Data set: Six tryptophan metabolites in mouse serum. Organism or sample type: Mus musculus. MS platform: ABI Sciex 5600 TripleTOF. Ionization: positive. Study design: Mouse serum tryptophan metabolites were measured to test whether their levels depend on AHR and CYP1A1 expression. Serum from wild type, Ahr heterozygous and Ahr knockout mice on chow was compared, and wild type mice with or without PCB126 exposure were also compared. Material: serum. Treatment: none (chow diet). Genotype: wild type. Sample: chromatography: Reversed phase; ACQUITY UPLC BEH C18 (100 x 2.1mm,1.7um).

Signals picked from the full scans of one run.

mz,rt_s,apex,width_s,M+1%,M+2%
559.2460,518,2.0e3,16,-,-
331.2062,518,1.5e3,16,-,-
268.2896,518,1.3e3,16,-,-
153.0901,518,1.2e3,18,-,-
611.3597,518,1.1e3,10,-,-
143.1056,518,1.1e3,13,-,-
135.0803,518,6.0e2,13,-,-
274.9129,518,4.0e2,13,-,-
341.0918,521,2.2e3,21,-,-
249.1081,521,1.2e3,21,-,-
298.0702,523,8.0e2,13,-,-
496.2720,523,7.9e2,18,-,-
233.5410,523,7.0e2,18,-,-
305.0697,523,6.2e2,16,-,-
983.4028,523,3.4e2,16,-,-
303.0739,526,1.3e3,16,-,-
273.9017,526,1.1e3,13,-,-
569.2000,526,9.9e2,18,-,-
274.9935,526,8.5e2,13,-,-
344.0997,526,5.8e2,16,-,-
272.1447,526,5.0e2,16,-,-
162.0757,526,3.2e2,21,-,-
313.1625,528,2.2e3,21,28,-
273.1694,528,1.8e3,18,-,-
570.3420,528,9.4e2,18,-,-
655.3845,528,8.4e2,16,-,-
122.0956,528,2.8e2,21,-,-
113.9618,528,2.2e2,23,-,-
161.0960,528,1.7e2,16,-,-
295.1526,531,2.2e3,10,-,-
537.3228,531,1.4e3,16,43,-
155.1071,531,5.9e2,16,-,-
112.9551,531,4.4e2,18,-,-
124.9636,531,1.9e2,23,-,-
82.9962,531,1.1e2,13,-,-
115.9628,531,1.0e2,13,-,-
209.1154,534,1.6e3,13,-,-
253.1415,534,1.2e3,13,-,-
130.9658,534,4.7e2,70,-,-
96.9603,534,1.7e2,21,-,-
